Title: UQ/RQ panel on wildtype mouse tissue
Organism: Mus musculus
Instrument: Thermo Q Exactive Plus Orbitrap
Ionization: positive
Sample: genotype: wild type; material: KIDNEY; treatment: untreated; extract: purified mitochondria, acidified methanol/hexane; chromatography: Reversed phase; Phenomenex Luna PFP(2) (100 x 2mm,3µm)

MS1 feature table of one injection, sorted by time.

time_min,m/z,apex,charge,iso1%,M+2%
5.07,914.757,4.0e4,-,-,-
5.08,771.610,1.4e5,-,-,-
5.08,740.641,1.4e5,1,59,-
5.08,910.744,8.8e4,-,-,-
5.08,745.592,8.2e4,-,-,-
5.08,722.507,7.6e4,-,-,-
5.08,856.704,7.4e4,1,70,102
5.08,812.630,7.3e4,-,-,-
5.08,793.684,6.8e4,-,-,-
5.08,896.723,5.5e4,-,-,-
5.08,816.574,5.4e4,-,-,-
5.08,895.716,5.0e4,-,-,-
5.08,840.689,4.4e4,-,-,-
5.09,793.569,1.3e5,-,-,-
5.09,790.555,9.0e4,-,-,-
5.09,751.550,5.9e4,-,-,-
5.09,902.702,5.2e4,-,-,-
5.09,897.725,5.2e4,-,-,-
5.09,933.689,4.8e4,-,-,-
5.09,694.701,4.8e4,-,-,-
5.09,889.677,4.4e4,1,86,-
5.09,879.589,4.1e4,-,-,-
5.10,648.855,9.8e4,1,49,-
5.10,648.403,9.5e4,1,46,-
5.10,693.683,9.5e4,-,-,-
5.10,791.541,5.7e4,-,-,-
5.10,630.401,5.4e4,1,56,-
5.10,746.574,5.2e4,-,-,-
5.11,686.587,1.5e5,1,61,-
5.11,742.523,9.9e4,-,-,-
5.11,841.684,4.9e4,-,-,-
5.11,849.573,4.5e4,1,48,-
5.11,723.510,4.2e4,-,-,-
5.12,835.592,1.5e5,-,-,-
5.12,732.673,4.5e4,-,-,-
5.13,756.545,6.9e4,-,-,-
5.14,690.636,6.8e4,1,50,-
5.14,837.604,5.7e4,-,-,-
5.14,817.604,4.8e4,-,-,-
5.15,818.611,1.5e5,1,73,29
5.15,814.681,9.9e4,1,75,-
5.18,861.680,1.3e5,-,-,-
5.18,909.703,6.7e4,-,-,-
5.18,883.692,6.4e4,-,-,-
5.18,698.560,5.0e4,-,-,-
5.18,939.763,4.7e4,-,-,-
5.19,889.753,8.2e4,-,-,-
5.19,929.745,4.8e4,-,-,-
5.19,786.629,4.7e4,-,-,-
5.19,774.446,4.1e4,-,-,-
5.20,713.561,7.2e4,-,-,-
5.20,832.733,5.4e4,-,-,-
5.20,935.704,5.3e4,-,-,-
5.20,688.643,4.0e4,1,69,-
5.21,773.545,5.7e4,-,-,-
5.22,916.690,1.2e5,-,-,-
5.22,767.533,5.2e4,-,-,-
5.22,829.680,4.9e4,-,-,-
5.22,812.657,4.4e4,-,-,-
5.23,911.734,1.1e5,-,-,-
5.23,920.726,1.1e5,1,57,-
5.23,773.440,8.6e4,-,-,-
5.23,907.686,8.4e4,1,63,72
5.23,840.684,5.5e4,-,-,-
5.23,688.521,5.1e4,-,-,-
5.24,910.742,1.0e5,-,-,-
5.24,687.546,6.0e4,-,-,-
5.25,682.598,1.5e5,1,41,-
5.25,625.635,5.8e4,1,39,-
5.25,703.528,5.5e4,-,-,-
5.25,726.524,4.3e4,-,-,-
5.25,778.560,4.2e4,-,-,-
5.25,710.625,3.9e4,1,56,-
5.26,684.630,6.9e4,1,46,-
5.26,879.758,6.7e4,-,-,-
5.26,880.767,6.3e4,-,-,-
5.26,929.762,4.8e4,-,-,-
5.26,740.517,4.4e4,-,-,-
5.26,600.611,4.4e4,1,46,-
5.27,863.749,7.9e4,-,-,-
5.27,664.634,7.5e4,-,-,-
5.27,835.741,6.5e4,-,-,-
5.27,933.694,5.8e4,-,-,-
5.27,656.595,4.8e4,1,57,-
5.27,971.739,4.1e4,-,-,-
5.28,889.783,1.5e5,-,-,-
5.28,853.733,1.3e5,1,68,-
5.28,834.726,1.3e5,-,-,-
5.28,863.777,9.5e4,-,-,-
5.28,939.782,8.3e4,-,-,-
5.28,966.754,7.5e4,-,-,-
5.28,773.558,7.5e4,-,-,-
5.28,997.728,7.0e4,1,64,-
5.28,808.712,6.6e4,1,54,-
5.28,967.771,6.0e4,-,-,-
5.28,820.727,4.3e4,1,62,-
5.29,839.682,8.5e4,-,-,-
5.29,840.696,5.3e4,-,-,-
5.30,891.701,1.4e5,-,-,-
5.30,848.760,1.0e5,1,56,65
5.30,800.661,4.6e4,-,-,-
5.31,794.694,7.4e4,1,56,52
5.33,876.764,8.2e4,1,62,-
5.33,866.695,6.8e4,-,-,-
5.34,768.675,1.0e5,1,63,21
5.34,902.750,9.6e4,-,-,-
5.34,812.702,8.4e4,-,-,-
5.34,928.764,7.3e4,-,-,-
5.34,838.720,7.0e4,-,-,-
5.34,813.671,6.9e4,-,-,-
5.35,751.599,5.2e4,-,-,-
5.36,639.660,1.4e5,-,-,-
5.36,947.705,8.1e4,1,78,63
5.36,932.794,5.0e4,-,-,-
5.36,827.714,5.0e4,-,-,-
5.36,899.758,4.8e4,-,-,-
5.36,880.773,4.7e4,-,-,-
5.36,971.773,4.4e4,-,-,-
5.37,631.535,9.1e4,-,-,-
5.37,666.697,7.6e4,1,45,-
5.37,668.623,6.1e4,-,-,-
5.37,836.753,5.3e4,-,-,-
5.37,963.697,4.7e4,-,-,-
5.37,927.763,4.5e4,-,-,-
5.38,882.730,1.1e5,-,-,-
5.38,900.749,8.9e4,-,-,-
5.38,883.716,8.2e4,-,-,-
5.38,610.623,7.3e4,-,-,-
5.38,736.537,6.4e4,-,-,-
5.38,753.514,4.1e4,-,-,-
5.38,678.674,4.0e4,-,-,-
5.39,938.778,1.0e5,-,-,-
5.39,946.751,5.4e4,-,-,-
5.40,686.397,9.4e4,-,-,-
5.40,788.675,8.2e4,1,60,-
5.40,901.765,5.8e4,-,-,-
5.40,804.552,5.7e4,-,-,-
5.40,613.620,4.9e4,-,-,-
5.40,861.474,4.2e4,-,-,-
5.40,822.738,4.1e4,-,-,-
5.41,620.438,1.5e5,-,-,-
5.41,788.523,1.0e5,-,-,-
5.41,809.585,9.8e4,-,-,-
5.41,885.704,9.3e4,-,-,-
5.41,739.508,8.3e4,-,-,-
5.41,839.747,7.7e4,-,-,-
5.41,874.759,7.4e4,1,58,-
5.41,829.738,7.4e4,1,57,25
5.41,601.529,6.8e4,-,-,-
5.41,872.732,6.3e4,-,-,-
5.41,873.760,5.8e4,-,-,-
5.41,796.540,5.2e4,1,54,-
5.41,747.549,4.6e4,-,-,-
5.41,962.768,4.3e4,-,-,-
5.41,679.484,4.1e4,-,-,-
5.42,658.646,9.0e4,-,-,-
5.42,784.578,8.5e4,-,-,-
5.42,936.749,8.1e4,-,-,-
5.42,814.694,7.5e4,1,74,-
5.42,778.573,5.0e4,-,-,-
5.42,650.467,4.0e4,1,35,-
5.42,767.523,3.9e4,-,-,-
5.43,790.554,8.8e4,1,77,-
5.43,832.565,7.7e4,-,-,-
5.44,780.634,1.1e5,1,60,-
5.44,705.129,8.4e4,1,60,55
5.44,738.626,7.9e4,1,47,-
5.44,858.722,6.5e4,1,71,-
5.44,742.537,6.4e4,-,-,-
5.44,650.872,5.9e4,1,49,-
5.45,881.772,1.0e5,-,-,-
5.45,743.536,7.1e4,-,-,-
5.45,736.660,6.2e4,-,-,-
5.45,756.551,5.1e4,-,-,-
5.45,650.417,5.1e4,1,56,30
5.45,659.655,4.3e4,-,-,-
5.45,632.416,4.0e4,1,45,-
5.45,777.571,3.9e4,-,-,-
5.46,744.544,9.5e4,1,53,-
5.46,788.510,9.5e4,-,-,-
5.46,816.589,9.1e4,-,-,-
5.46,937.732,5.9e4,-,-,-
5.46,804.567,5.9e4,1,66,-
5.46,731.565,4.9e4,-,-,-
5.46,754.550,3.9e4,-,-,-
5.47,843.707,1.4e5,1,59,-
5.47,796.650,8.5e4,-,-,-
5.47,710.629,8.3e4,1,51,15
5.47,818.597,6.3e4,1,74,-
5.47,769.556,5.5e4,-,-,-
5.47,806.696,5.2e4,1,60,-
5.47,726.597,5.0e4,1,65,-
5.47,832.733,4.9e4,-,-,-
5.48,746.557,6.7e4,-,-,-
5.48,834.746,6.6e4,-,-,-
5.48,936.724,6.1e4,-,-,-
5.48,770.582,4.5e4,-,-,-
5.48,933.698,4.1e4,-,-,-
5.49,608.637,1.5e5,1,42,-
5.49,930.773,9.6e4,1,68,-
